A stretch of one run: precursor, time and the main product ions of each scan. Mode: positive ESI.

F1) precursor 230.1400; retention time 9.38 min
m/z,интенсивность %
230.1420,100
148.0868,22
189.1138,20
188.1187,11
86.0966,9
188.0931,5
70.0654,5
172.0867,4
71.0861,4
187.0981,3
85.1015,3
213.1152,3
190.0967,3
58.0656,3
149.0713,3
171.0670,3
57.0706,3
95.0855,3
68.9929,2
120.8377,2
57.0338,2

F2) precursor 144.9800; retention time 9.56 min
m/z,интенсивность %
121.9662,100
62.9295,15
144.9822,12
103.9556,11

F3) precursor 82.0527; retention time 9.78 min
m/z,интенсивность %
54.0343,100
82.0528,63
67.0295,41
55.0548,11
71.9618,8

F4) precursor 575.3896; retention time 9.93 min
m/z,интенсивность %
507.4012,100
90.9767,39
508.4044,15
539.3189,6
415.2112,5
237.1468,5
270.8516,5
86.0061,4
66.9952,4

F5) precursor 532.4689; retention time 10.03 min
m/z,интенсивность %
532.4693,100
376.8906,2
73.0287,2
56.9118,2

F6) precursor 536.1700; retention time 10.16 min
m/z,интенсивность %
299.0612,100
167.0553,43
91.0574,20
149.0447,17
281.0514,14
344.9774,12
300.0629,11
415.0365,9
73.0471,9
359.0278,9
239.0951,7
225.0432,6
283.0298,5
223.0636,3
262.2534,2

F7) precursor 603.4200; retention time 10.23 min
m/z,интенсивность %
535.4332,100
90.9767,47
536.4374,13
416.7808,3
349.3894,3
265.1790,3
343.7642,3
152.1228,2
209.8565,2
56.0387,2
63.9402,2

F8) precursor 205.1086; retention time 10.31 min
m/z,интенсивность %
115.9640,100
133.9745,30
184.0015,13
156.9907,11
165.9910,8
165.1137,4
116.9727,4

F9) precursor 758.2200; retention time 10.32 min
m/z,интенсивность %
299.0612,100
91.0574,60
167.0549,43
359.0278,28
239.0948,26
73.0471,20
149.0447,20
281.0507,11
300.0600,10
225.0421,10
355.0712,9
285.0086,9
429.0912,7
650.9583,6
228.9163,5
598.0626,5
344.9766,5
193.8574,4
53.8968,4

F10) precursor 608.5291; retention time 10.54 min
m/z,интенсивность %
237.1120,100
209.1172,89
293.1758,30
153.0549,7
491.8561,5
552.3081,5
507.4086,4
57.0705,4
390.8345,4

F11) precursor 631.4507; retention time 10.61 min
m/z,интенсивность %
563.4646,100
90.9767,49
564.4678,19
154.8043,5
398.2466,5
498.1908,5
613.6353,5
614.4269,5
109.1015,4
102.0093,4
142.0638,4
62.9293,4

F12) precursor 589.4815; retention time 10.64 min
m/z,интенсивность %
589.4789,100
190.0526,3
179.0590,3
188.8369,3

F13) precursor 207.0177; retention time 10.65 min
m/z,интенсивность %
115.9641,100
133.9746,29
184.0017,12
165.1136,9
156.9908,9
165.9906,6
166.0843,5
116.9726,4
58.0656,3
148.0868,2
166.0974,2
123.0440,2
116.0528,2
124.0872,2

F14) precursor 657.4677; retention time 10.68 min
m/z,интенсивность %
589.4796,100
90.9766,54
590.4827,26
359.0422,5
194.1212,5
323.1462,5
68.9359,4
90.8953,4

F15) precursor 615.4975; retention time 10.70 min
m/z,интенсивность %
615.4963,100
445.5305,7
382.7195,6
487.0211,6
119.1447,5

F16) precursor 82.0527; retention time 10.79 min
m/z,интенсивность %
54.0343,100
82.0526,46
61.9737,10
55.0546,10
78.8721,9

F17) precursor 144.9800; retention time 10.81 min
m/z,интенсивность %
121.9661,100
62.9294,15
144.9822,12
103.9555,11
120.9648,4

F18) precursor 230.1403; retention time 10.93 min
m/z,интенсивность %
230.1423,100
148.0867,21
165.9628,11
93.0143,6
120.9651,5
66.9246,4
63.9759,4
56.0263,4

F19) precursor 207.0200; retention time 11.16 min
m/z,интенсивность %
115.9640,100
133.9745,32
184.0014,12
156.9906,10
165.9910,7
165.1136,6
116.9727,4
166.0978,2
124.0869,2

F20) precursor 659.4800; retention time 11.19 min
m/z,интенсивность %
591.4955,100
90.9766,68
592.4977,17
599.6584,8
91.9931,8
185.7776,7
84.1091,7
55.9838,6

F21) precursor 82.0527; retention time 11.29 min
m/z,интенсивность %
54.0344,100
82.0527,29
55.0546,14
67.0294,13
66.8822,12

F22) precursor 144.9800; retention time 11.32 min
m/z,интенсивность %
121.9661,100
62.9294,17
144.9821,11
103.9555,11
120.9649,4

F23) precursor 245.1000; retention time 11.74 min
m/z,интенсивность %
245.1001,100
204.0745,23
203.1290,15
200.0812,4
203.0939,4
162.1027,4
155.9451,3

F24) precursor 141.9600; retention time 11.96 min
m/z,интенсивность %
79.0180,100
70.0128,32
88.0231,25
56.9652,9
118.9673,5
61.0076,3
58.9610,3
60.9580,3
102.0337,2

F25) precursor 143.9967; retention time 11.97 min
m/z,интенсивность %
79.0179,100
70.0128,47
88.0231,11
56.9652,11
61.0076,4
84.9597,4
121.9660,4
102.0337,3

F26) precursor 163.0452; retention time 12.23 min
m/z,интенсивность %
140.0298,100
100.0243,93
163.0463,52
139.9819,31
118.0348,26
84.9599,22
82.0139,17
121.9575,17
140.9720,15
122.0190,11
116.9661,10
138.0342,5
141.0515,4
123.0407,3
80.9310,3
102.9703,2
80.9449,2
121.0645,2

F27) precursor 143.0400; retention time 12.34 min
m/z,интенсивность %
84.9598,100
120.0236,92
79.0181,86
88.0232,41
97.0076,19
102.9702,19
70.0129,16
102.0130,9
56.9653,7
120.9807,6
78.9972,4
118.9675,3
60.9581,3

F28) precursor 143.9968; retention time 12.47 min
m/z,интенсивность %
84.9598,100
122.0192,49
79.0180,37
120.0236,30
88.0232,20
102.9702,18
97.0076,10
70.0128,6
120.9808,5
56.9652,5
121.9661,4
102.0130,3
78.9972,3
143.9967,2

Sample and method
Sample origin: Escherichia coli
Mass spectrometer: Q Exactive
Preparation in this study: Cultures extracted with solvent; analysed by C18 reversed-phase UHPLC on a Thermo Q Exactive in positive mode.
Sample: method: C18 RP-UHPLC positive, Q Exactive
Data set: cheese cultures - Jan 2018
Tags: cheese, bacteria, fungi, untargeted
